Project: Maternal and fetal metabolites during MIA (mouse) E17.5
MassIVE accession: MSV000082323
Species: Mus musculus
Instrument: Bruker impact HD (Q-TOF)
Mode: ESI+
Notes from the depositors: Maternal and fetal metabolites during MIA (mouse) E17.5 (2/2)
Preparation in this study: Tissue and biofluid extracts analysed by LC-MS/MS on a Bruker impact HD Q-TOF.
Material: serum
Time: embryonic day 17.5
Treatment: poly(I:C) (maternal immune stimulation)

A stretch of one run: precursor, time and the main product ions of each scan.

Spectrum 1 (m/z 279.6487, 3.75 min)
ms2 = [(83.080, 220), (106.051, 138), (107.087, 165), (128.990, 172), (169.050, 317), (172.945, 172), (179.013, 145), (179.996, 145), (180.907, 193), (180.952, 179), (184.071, 379), (185.051, 158), (193.123, 158), (200.961, 172), (210.971, 179), (221.152, 193), (235.180, 172), (240.101, 999), (241.108, 331), (242.106, 145), (261.218, 200), (262.905, 152), (263.233, 145)]

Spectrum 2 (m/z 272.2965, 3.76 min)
ms2 = [(82.945, 110), (88.077, 91), (98.036, 45), (100.991, 87), (121.959, 91), (135.014, 72), (168.089, 98), (182.995, 125), (242.992, 125), (255.299, 95), (259.015, 95), (272.294, 999)]

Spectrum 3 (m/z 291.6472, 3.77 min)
ms2 = [(79.054, 269), (104.105, 213), (115.960, 213), (119.019, 156), (124.992, 220), (139.030, 184), (153.061, 106), (180.958, 128), (183.119, 213), (184.075, 999), (189.978, 156), (211.053, 142), (212.132, 198), (226.927, 170), (227.961, 177), (228.959, 113), (228.984, 283), (229.054, 163), (237.101, 92), (240.097, 602), (241.104, 290), (257.111, 163), (258.037, 135), (259.040, 298), (275.110, 170), (283.901, 220), (288.265, 149)]

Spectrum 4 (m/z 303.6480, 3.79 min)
ms2 = [(86.098, 208), (88.042, 240), (95.088, 264), (100.990, 144), (104.100, 304), (106.076, 120), (124.999, 607), (128.987, 192), (151.054, 232), (154.936, 120), (158.040, 256), (179.186, 208), (184.076, 376), (192.917, 208), (210.069, 256), (216.993, 184), (235.087, 256), (240.105, 999), (241.097, 448), (241.213, 416), (258.035, 120), (275.092, 160), (284.295, 719), (295.969, 208), (301.123, 128)]

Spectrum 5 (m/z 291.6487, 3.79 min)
ms2 = [(81.073, 328), (105.063, 344), (125.004, 835), (136.918, 442), (150.985, 393), (151.020, 491), (177.096, 410), (179.004, 344), (184.077, 999), (185.077, 328), (197.025, 426), (198.971, 655), (200.006, 311), (201.045, 393), (214.871, 410), (215.113, 328), (225.142, 311), (228.976, 377), (232.944, 393), (247.949, 540), (249.033, 459), (249.077, 377), (251.975, 344), (257.712, 688), (270.086, 328), (275.980, 344), (288.117, 360), (288.982, 360)]

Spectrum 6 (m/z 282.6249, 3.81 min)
ms2 = [(91.056, 292), (118.922, 134), (134.009, 305), (136.934, 999), (154.942, 292), (172.955, 682), (187.041, 231), (190.957, 536), (195.171, 353), (197.952, 244), (218.963, 305), (219.996, 305), (221.992, 366), (228.981, 792), (230.994, 451), (234.059, 305), (242.235, 292), (246.999, 195), (255.101, 195), (263.998, 268), (277.017, 231), (277.059, 292)]

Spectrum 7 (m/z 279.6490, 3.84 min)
ms2 = [(81.069, 129), (104.107, 391), (109.106, 100), (112.993, 333), (118.922, 228), (123.120, 134), (131.001, 236), (135.926, 123), (136.932, 270), (150.039, 134), (154.948, 157), (162.945, 147), (166.040, 129), (167.027, 157), (167.045, 315), (169.936, 97), (172.958, 144), (180.928, 102), (180.959, 514), (184.076, 999), (185.078, 110), (190.966, 257), (198.969, 551), (216.980, 343), (240.096, 100), (249.976, 144), (250.115, 129), (271.142, 100)]

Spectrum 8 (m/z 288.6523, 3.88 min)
ms2 = [(98.975, 194), (104.108, 511), (125.002, 349), (136.949, 279), (149.008, 426), (154.021, 209), (163.003, 356), (165.097, 225), (181.028, 341), (184.074, 837), (189.013, 294), (193.048, 201), (196.931, 325), (198.966, 581), (203.024, 201), (215.942, 209), (240.102, 999), (241.105, 410), (247.169, 248), (252.118, 194), (252.216, 201), (252.959, 209), (255.025, 271), (264.071, 217), (270.997, 217), (274.015, 225), (282.029, 209), (287.130, 387)]

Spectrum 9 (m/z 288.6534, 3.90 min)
ms2 = [(91.056, 386), (105.052, 824), (119.085, 386), (125.002, 999), (136.940, 561), (144.997, 456), (161.011, 526), (169.049, 579), (171.119, 491), (174.981, 403), (179.048, 438), (184.073, 876), (185.010, 386), (188.922, 403), (198.969, 648), (205.914, 438), (206.072, 456), (219.072, 403), (228.974, 491), (240.101, 841), (246.985, 508), (256.023, 438), (256.112, 386), (256.133, 561), (263.247, 561), (274.106, 421), (280.142, 456), (287.128, 438)]

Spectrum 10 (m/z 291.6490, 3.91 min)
ms2 = [(79.057, 268), (86.098, 391), (99.116, 340), (128.064, 361), (131.004, 237), (136.934, 350), (166.048, 196), (172.951, 968), (184.047, 185), (184.078, 999), (190.047, 391), (191.780, 350), (198.964, 577), (210.077, 185), (210.969, 278), (216.986, 237), (223.065, 247), (240.091, 381), (255.014, 350), (259.864, 185), (275.161, 196), (283.146, 247)]

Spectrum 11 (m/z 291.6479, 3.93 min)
ms2 = [(102.969, 386), (104.106, 999), (112.994, 298), (113.999, 473), (115.038, 386), (116.985, 368), (130.935, 333), (142.135, 543), (143.885, 403), (149.010, 403), (151.092, 859), (158.993, 386), (167.000, 543), (177.164, 386), (184.070, 771), (190.960, 841), (198.962, 403), (199.042, 526), (220.968, 386), (229.981, 789), (240.917, 333), (268.882, 333), (268.923, 350), (273.136, 280), (274.994, 438)]

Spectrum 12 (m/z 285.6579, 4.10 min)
ms2 = [(97.106, 203), (104.107, 296), (112.979, 152), (162.912, 229), (163.111, 186), (166.036, 237), (167.054, 305), (179.933, 313), (184.073, 999), (185.083, 262), (192.962, 457), (198.970, 169), (208.016, 339), (208.858, 144), (210.970, 203), (214.951, 296), (221.120, 135), (224.112, 415), (224.921, 262), (225.015, 178), (226.192, 178), (226.219, 474), (228.986, 305), (240.094, 279), (248.979, 271), (277.104, 169), (277.157, 635), (281.777, 313)]

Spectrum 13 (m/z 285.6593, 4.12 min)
ms2 = [(85.086, 94), (95.086, 102), (104.109, 188), (111.112, 110), (112.989, 110), (118.919, 157), (125.001, 94), (136.934, 180), (144.901, 86), (162.944, 102), (165.031, 98), (180.962, 106), (184.076, 999), (198.968, 98), (216.984, 196), (226.221, 149), (228.973, 157), (255.001, 180), (258.047, 90), (262.075, 90), (267.783, 141), (268.151, 106), (269.205, 86), (276.823, 215), (276.888, 133), (277.104, 94), (282.033, 133), (284.020, 86)]

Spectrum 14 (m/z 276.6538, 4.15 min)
ms2 = [(95.076, 140), (104.113, 206), (131.007, 169), (149.009, 235), (150.039, 176), (151.150, 198), (162.944, 147), (169.050, 206), (172.959, 140), (177.960, 242), (180.960, 103), (184.075, 999), (184.976, 118), (191.089, 169), (198.966, 242), (212.948, 162), (214.942, 88), (217.151, 154), (229.989, 162), (239.242, 213), (240.098, 147), (242.111, 191), (242.161, 242), (252.954, 103), (255.996, 140), (258.038, 184), (269.992, 154), (274.012, 103)]

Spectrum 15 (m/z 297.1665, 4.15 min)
ms2 = [(85.102, 201), (96.089, 177), (125.003, 171), (146.950, 165), (166.942, 189), (172.949, 272), (176.034, 177), (184.076, 620), (196.932, 325), (213.003, 160), (213.954, 201), (216.983, 236), (224.001, 195), (234.997, 189), (236.996, 171), (239.238, 165), (240.100, 603), (240.182, 177), (246.997, 230), (256.008, 644), (268.127, 183), (274.019, 165), (276.138, 165), (277.155, 999), (277.243, 160), (285.138, 165), (294.147, 396), (297.164, 367)]

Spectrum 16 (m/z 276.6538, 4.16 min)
ms2 = [(79.057, 460), (83.084, 639), (112.992, 420), (125.006, 839), (149.023, 380), (154.943, 979), (172.946, 519), (190.963, 440), (195.930, 440), (196.938, 659), (198.962, 999), (200.923, 500), (227.929, 240), (229.979, 300), (236.000, 420), (237.997, 440), (239.237, 659), (240.096, 799), (241.197, 280), (252.954, 400), (256.003, 480), (268.154, 959), (274.897, 360), (275.123, 360)]

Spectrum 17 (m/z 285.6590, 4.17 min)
ms2 = [(81.069, 120), (86.098, 126), (95.087, 194), (104.110, 291), (112.994, 257), (113.065, 160), (162.943, 86), (166.061, 131), (170.149, 166), (184.076, 468), (198.963, 285), (199.941, 108), (210.966, 240), (213.846, 148), (228.980, 120), (239.126, 143), (240.100, 183), (242.986, 114), (243.144, 166), (259.147, 97), (267.154, 143), (267.884, 148), (269.850, 108), (270.097, 80), (277.158, 999), (283.118, 131)]

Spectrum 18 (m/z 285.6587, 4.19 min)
ms2 = [(86.096, 630), (112.992, 358), (118.919, 206), (127.035, 217), (133.069, 250), (134.955, 206), (136.933, 228), (149.008, 304), (162.950, 228), (163.018, 402), (167.022, 206), (181.003, 315), (184.072, 445), (198.967, 239), (226.943, 239), (228.976, 652), (239.949, 326), (246.993, 337), (247.108, 315), (260.992, 206), (267.912, 239), (272.996, 239), (273.234, 261), (276.984, 130), (277.158, 999)]

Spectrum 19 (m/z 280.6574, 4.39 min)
ms2 = [(85.073, 547), (86.100, 396), (112.990, 528), (118.923, 339), (127.148, 452), (136.932, 471), (149.010, 434), (156.893, 659), (167.025, 980), (172.953, 434), (174.901, 415), (184.074, 999), (185.071, 377), (186.072, 396), (198.965, 452), (210.965, 679), (216.975, 339), (228.987, 848), (239.046, 622), (239.977, 565), (242.294, 547), (254.996, 377), (258.042, 434), (263.247, 358), (264.802, 434), (272.153, 490), (272.915, 565), (279.103, 358)]

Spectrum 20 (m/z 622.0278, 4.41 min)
ms2 = [(81.062, 73), (104.104, 63), (149.949, 58), (208.968, 66), (233.192, 66), (243.940, 83), (245.945, 66), (273.102, 55), (278.218, 121), (393.965, 55), (402.280, 76), (404.387, 68), (424.186, 55), (447.299, 63), (456.530, 66), (479.980, 68), (515.317, 83), (540.001, 68), (553.946, 71), (558.016, 81), (560.883, 58), (588.358, 58), (603.423, 103), (619.380, 124), (620.276, 68), (620.347, 131), (620.456, 86), (622.033, 999)]

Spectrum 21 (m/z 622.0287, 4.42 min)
ms2 = [(125.990, 67), (204.974, 113), (225.927, 70), (225.979, 75), (241.927, 75), (287.946, 108), (289.140, 65), (289.986, 83), (323.058, 70), (336.956, 89), (340.197, 75), (353.802, 67), (354.874, 81), (368.740, 73), (370.990, 83), (393.966, 121), (408.069, 92), (410.063, 73), (440.869, 70), (469.336, 70), (539.992, 100), (541.654, 102), (553.019, 81), (557.909, 92), (558.020, 148), (565.894, 78), (620.381, 86), (622.026, 999)]

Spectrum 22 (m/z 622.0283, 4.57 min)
ms2 = [(184.079, 144), (245.939, 116), (248.915, 100), (267.940, 91), (278.217, 81), (279.898, 81), (290.934, 88), (291.941, 69), (331.964, 103), (364.863, 75), (380.229, 113), (410.950, 88), (418.931, 78), (426.335, 88), (449.308, 85), (451.046, 69), (460.859, 103), (475.880, 88), (477.987, 110), (482.904, 69), (485.574, 72), (501.102, 75), (526.087, 85), (535.215, 72), (541.928, 69), (570.979, 81), (586.038, 122), (622.029, 999)]

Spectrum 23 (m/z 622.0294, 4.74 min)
ms2 = [(184.072, 66), (238.959, 66), (248.922, 88), (250.989, 74), (268.976, 79), (286.932, 63), (287.955, 68), (290.924, 93), (331.960, 71), (360.008, 88), (370.817, 82), (393.967, 88), (414.888, 63), (431.927, 74), (455.988, 101), (456.527, 99), (469.803, 82), (471.448, 96), (503.000, 77), (509.370, 112), (514.147, 99), (519.967, 110), (527.367, 77), (540.019, 104), (545.025, 104), (585.709, 107), (607.061, 77), (622.028, 999)]

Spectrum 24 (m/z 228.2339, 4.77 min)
ms2 = [(83.023, 64), (102.084, 76), (118.942, 85), (119.978, 41), (130.996, 70), (134.926, 62), (135.051, 123), (141.956, 85), (142.994, 103), (145.927, 70), (181.945, 82), (181.977, 91), (184.966, 64), (186.948, 94), (187.929, 41), (204.964, 70), (210.907, 67), (211.992, 53), (220.958, 73), (228.234, 999)]

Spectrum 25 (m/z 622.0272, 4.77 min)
ms2 = [(86.095, 64), (99.989, 78), (179.080, 70), (184.073, 61), (196.940, 70), (204.969, 75), (232.989, 103), (249.981, 75), (259.095, 78), (289.951, 92), (298.986, 103), (320.881, 64), (326.867, 73), (332.942, 140), (347.172, 64), (348.908, 67), (408.819, 64), (420.895, 61), (459.986, 98), (496.007, 64), (514.931, 103), (556.742, 120), (558.017, 134), (573.349, 67), (579.233, 73), (583.011, 70), (619.363, 156), (622.026, 999)]

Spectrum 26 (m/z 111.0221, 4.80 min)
ms2 = [(77.998, 163), (79.019, 305), (87.006, 432), (88.002, 213), (89.999, 262), (91.007, 184), (96.014, 177), (97.009, 963), (98.007, 220), (99.014, 652), (100.012, 191), (100.048, 198), (104.950, 135), (106.016, 999), (109.015, 248)]

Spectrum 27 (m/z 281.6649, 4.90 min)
ms2 = [(80.948, 167), (81.068, 148), (85.063, 158), (97.104, 110), (110.996, 110), (135.910, 124), (136.930, 139), (153.124, 158), (174.899, 158), (177.004, 105), (180.959, 120), (184.069, 196), (185.079, 124), (198.971, 115), (206.942, 120), (216.977, 105), (223.940, 186), (240.099, 999), (241.093, 143), (242.104, 143), (242.919, 148), (245.069, 153), (254.100, 134), (254.991, 105), (266.010, 120), (268.903, 105), (274.875, 143), (280.162, 105)]

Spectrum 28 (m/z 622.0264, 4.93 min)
ms2 = [(164.963, 92), (184.079, 151), (184.971, 95), (197.998, 85), (244.930, 95), (245.940, 131), (246.927, 82), (253.914, 121), (276.906, 92), (287.957, 92), (331.957, 92), (384.095, 92), (395.964, 82), (413.988, 177), (455.986, 92), (467.157, 102), (475.998, 197), (479.258, 102), (501.488, 88), (575.559, 88), (585.079, 102), (588.465, 98), (601.252, 102), (605.221, 138), (611.182, 128), (619.361, 134), (620.376, 88), (622.028, 999)]

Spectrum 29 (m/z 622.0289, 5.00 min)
ms2 = [(175.148, 109), (184.071, 214), (185.077, 86), (196.964, 76), (198.930, 82), (222.962, 82), (226.983, 79), (311.940, 92), (330.008, 79), (332.936, 109), (462.085, 79), (477.990, 102), (490.980, 82), (495.518, 105), (498.368, 102), (502.329, 86), (514.064, 122), (520.290, 132), (535.033, 119), (535.879, 102), (540.008, 129), (559.776, 89), (561.159, 99), (599.077, 82), (619.377, 109), (620.266, 79), (620.407, 237), (622.032, 999)]

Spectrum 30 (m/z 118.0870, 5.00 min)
ms2 = [(116.964, 65), (117.979, 36), (118.060, 48), (118.087, 999), (118.124, 58)]
